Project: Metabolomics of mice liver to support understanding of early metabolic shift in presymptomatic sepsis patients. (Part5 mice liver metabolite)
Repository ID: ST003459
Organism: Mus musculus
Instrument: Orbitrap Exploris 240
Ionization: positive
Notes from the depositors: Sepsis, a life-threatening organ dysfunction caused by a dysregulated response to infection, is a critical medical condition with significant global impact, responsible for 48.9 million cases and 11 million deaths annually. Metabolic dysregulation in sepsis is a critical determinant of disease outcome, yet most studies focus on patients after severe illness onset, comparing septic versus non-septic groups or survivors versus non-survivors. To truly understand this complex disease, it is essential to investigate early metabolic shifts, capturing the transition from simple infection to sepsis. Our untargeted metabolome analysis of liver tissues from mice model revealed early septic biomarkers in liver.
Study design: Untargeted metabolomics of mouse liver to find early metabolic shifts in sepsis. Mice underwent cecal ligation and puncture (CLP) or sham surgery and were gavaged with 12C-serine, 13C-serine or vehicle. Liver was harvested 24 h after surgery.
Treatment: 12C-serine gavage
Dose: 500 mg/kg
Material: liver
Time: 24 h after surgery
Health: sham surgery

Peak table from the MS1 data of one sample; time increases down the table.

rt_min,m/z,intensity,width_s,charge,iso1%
6.62,373.281,8.4e5,3,-,-
6.62,579.819,6.9e5,3,2,106
6.62,566.795,6.8e5,3,2,53
6.62,413.755,6.6e5,3,2,45
6.62,772.757,6.1e5,3,3,115
6.62,755.388,4.6e5,5,-,-
6.62,586.340,4.4e5,3,-,-
6.62,398.231,3.6e5,3,-,-
6.62,517.313,3.1e5,3,-,-
6.62,382.245,3.0e5,4,-,-
6.62,201.123,2.5e5,4,-,-
6.62,171.101,1.7e5,24,-,-
6.63,527.355,1.3e6,3,-,-
6.63,504.613,9.2e5,3,3,78
6.63,624.093,7.2e5,3,-,-
6.63,623.841,6.0e5,5,2,56
6.63,623.591,5.8e5,3,-,-
6.63,756.417,5.3e5,3,2,92
6.63,553.660,5.3e5,3,-,-
6.63,213.160,4.9e5,5,-,-
6.63,566.544,4.7e5,3,2,105
6.63,831.218,3.5e5,3,-,-
6.63,554.329,3.1e5,4,-,-
6.63,736.387,2.4e5,3,-,-
6.65,377.146,1.1e6,3,-,-
6.65,799.803,9.0e5,3,-,-
6.65,799.602,7.2e5,3,-,-
6.65,800.003,6.3e5,4,-,-
6.65,327.137,5.4e5,3,-,-
6.65,800.204,4.9e5,3,-,-
6.65,509.285,4.7e5,3,-,-
6.65,831.411,4.1e5,3,-,-
6.65,799.401,3.9e5,3,-,-
6.65,350.206,3.1e5,5,-,-
6.65,664.865,2.9e5,3,-,-
6.66,336.138,1.4e6,3,-,-
6.66,316.127,1.3e6,3,-,-
6.66,585.366,1.2e6,3,-,-
6.66,559.801,1.1e6,3,-,-
6.66,318.202,6.6e5,3,-,-
6.66,450.237,5.8e5,2,-,-
6.66,596.328,4.8e5,3,-,-
6.66,867.534,4.1e5,3,-,-
6.66,668.874,3.7e5,3,-,-
6.66,569.654,3.6e5,3,-,-
6.66,961.483,3.4e5,3,-,-
6.66,373.245,3.4e5,11,-,-
6.66,608.347,3.3e5,3,-,-
6.66,754.917,3.3e5,3,-,-
6.66,520.350,3.2e5,3,-,-
6.66,961.732,2.9e5,3,-,-
6.66,831.456,2.3e5,4,-,-
6.66,570.791,2.1e5,3,-,-
6.67,338.205,1.2e6,5,1,16
6.67,225.121,1.2e6,3,-,-
6.67,308.160,8.2e5,3,-,-
6.67,646.884,7.6e5,3,2,78
6.67,598.657,7.3e5,3,3,81
6.67,604.985,6.9e5,3,-,-
6.67,577.279,6.5e5,3,-,-
6.67,431.592,5.9e5,3,-,-
6.67,676.361,5.8e5,3,3,129
6.67,611.359,5.5e5,3,2,68
6.67,899.466,4.7e5,3,2,101
6.67,646.408,4.7e5,3,2,61
6.67,545.772,4.0e5,3,-,-
6.67,710.384,3.7e5,5,3,89
6.67,766.608,3.6e5,3,-,-
6.67,766.408,3.3e5,3,-,-
6.67,665.358,2.9e5,3,-,-
6.67,706.375,2.3e5,3,-,-
6.68,741.384,1.1e6,3,3,124
6.68,715.924,7.2e5,3,2,91
6.68,426.603,6.7e5,3,3,46
6.68,534.311,5.2e5,3,-,-
6.68,658.000,4.9e5,3,3,79
6.68,455.245,4.3e5,3,-,-
6.68,392.218,4.2e5,3,-,-
6.68,826.454,3.2e5,3,-,-
6.68,697.386,3.2e5,3,-,-
6.68,346.197,2.9e5,3,-,-
6.68,670.354,2.8e5,3,-,-
6.68,784.405,2.6e5,3,-,-
6.69,811.745,1.4e6,3,3,125
6.69,704.407,1.1e6,3,-,-
6.69,511.313,1.0e6,3,-,-
6.69,452.044,9.7e5,3,-,-
6.69,845.427,9.6e5,3,3,124
6.69,469.606,7.1e5,3,3,99
6.69,452.244,6.9e5,3,-,-
6.69,550.284,6.8e5,3,-,-
6.69,185.128,6.5e5,3,-,-
6.69,702.378,4.9e5,3,3,79
6.69,451.843,4.3e5,3,-,-
6.69,493.237,3.6e5,3,-,-
6.69,601.355,3.4e5,5,2,86
6.69,606.395,3.3e5,3,-,-
6.69,609.656,2.8e5,3,-,-
6.69,199.180,2.8e5,17,-,-
6.69,468.254,2.4e5,3,-,-
6.69,445.757,2.3e5,3,-,-
6.69,416.249,2.2e5,3,-,-
6.69,663.725,2.1e5,3,-,-
6.69,726.809,1.8e5,3,-,-
6.69,143.107,1.7e5,19,-,-
6.69,199.126,1.7e5,18,-,-
6.70,554.811,1.6e6,4,2,73
6.70,224.084,1.2e6,2,-,-
6.70,621.321,7.8e5,3,1,29
6.70,375.130,6.1e5,3,-,-
6.70,634.573,4.8e5,3,-,-
6.70,724.156,4.7e5,3,-,-
6.70,609.311,4.6e5,3,-,-
6.70,761.421,4.6e5,2,1,52
6.70,609.061,4.1e5,3,2,85
6.70,723.903,3.2e5,3,2,119
6.70,726.608,2.9e5,3,-,-
6.70,726.208,2.9e5,3,-,-
6.70,579.526,2.8e5,3,-,-
6.70,285.121,2.8e5,5,-,-
6.70,201.123,2.7e5,3,-,-
6.70,207.057,2.2e5,3,-,-
6.70,505.790,2.0e5,3,-,-
6.70,375.203,1.6e5,3,-,-
6.71,643.355,1.0e6,3,2,84
6.71,354.200,1.0e6,3,-,-
6.71,670.851,8.6e5,3,2,72
6.71,605.335,8.1e5,3,2,75
6.71,382.177,6.0e5,3,-,-
6.71,703.429,5.9e5,3,-,-
6.71,674.051,5.3e5,3,3,89
6.71,720.651,4.8e5,3,-,-
6.71,726.408,3.7e5,3,-,-
6.71,627.344,3.3e5,4,-,-
6.71,469.289,3.0e5,3,-,-
6.71,638.327,2.5e5,5,-,-
6.71,165.091,1.7e5,5,-,-
6.71,533.310,1.6e5,3,-,-
6.71,354.285,1.5e5,169,-,-
6.72,237.123,1.5e6,2,-,-
6.72,269.147,1.1e6,2,-,-
6.72,295.114,1.1e6,3,-,-
6.72,559.344,1.1e6,3,2,65
6.72,435.248,7.4e5,2,-,-
6.72,297.142,7.1e5,3,-,-
6.72,401.276,7.0e5,3,-,-
6.72,723.604,6.1e5,3,-,-
6.72,536.799,5.1e5,3,2,72
6.72,408.250,3.4e5,4,-,-
6.72,701.376,3.1e5,3,2,108
6.72,713.730,3.1e5,3,3,155
6.72,513.281,3.0e5,3,-,-
6.72,556.297,3.0e5,3,-,-
6.72,733.077,2.9e5,4,-,-
6.72,674.920,2.7e5,6,2,65
6.72,708.380,2.2e5,5,-,-
6.72,393.756,2.1e5,3,-,-
6.72,73.065,2.0e5,6,-,-
6.72,904.001,1.9e5,3,2,141
6.73,703.861,9.4e5,3,-,-
6.73,723.804,6.2e5,3,-,-
6.73,407.265,4.8e5,3,-,-
6.73,696.875,4.2e5,3,2,67
6.73,730.407,3.9e5,3,-,-
6.73,816.750,3.8e5,3,3,82
6.73,769.401,3.6e5,3,-,-
6.73,694.360,2.8e5,3,-,-
6.73,730.575,2.8e5,3,-,-
6.75,703.610,1.1e6,3,2,49
6.75,525.298,1.1e6,3,-,-
6.75,309.181,9.4e5,4,-,-
6.75,937.477,7.5e5,3,3,145
6.75,755.897,6.8e5,5,2,83
6.75,728.870,6.5e5,3,2,45
6.75,283.126,5.4e5,3,-,-
6.75,971.493,4.9e5,3,-,-
6.75,649.362,4.7e5,3,-,-
6.75,728.622,4.1e5,3,2,144
6.75,357.215,4.1e5,4,-,-
6.75,971.828,3.7e5,3,-,-
6.75,713.424,3.2e5,3,-,-
6.75,972.161,2.9e5,3,-,-
6.75,928.495,2.3e5,3,-,-
6.75,728.397,1.8e5,3,-,-
6.75,633.368,1.6e5,3,-,-
6.76,588.018,1.5e6,3,3,93
6.76,132.102,1.2e6,3,-,-
6.76,473.961,1.1e6,3,3,73
6.76,490.289,9.7e5,3,2,76
6.76,566.810,7.8e5,3,2,53
6.76,561.819,7.8e5,3,2,87
6.76,403.236,7.0e5,3,3,98
6.76,480.587,6.5e5,3,3,71
6.76,764.917,6.3e5,3,-,-
6.76,765.168,5.9e5,3,-,-
6.76,340.260,5.0e5,3,-,-
6.76,206.154,4.4e5,3,-,-
6.76,243.170,4.1e5,5,-,-
6.76,302.149,3.4e5,3,-,-
6.76,594.001,3.2e5,3,-,-
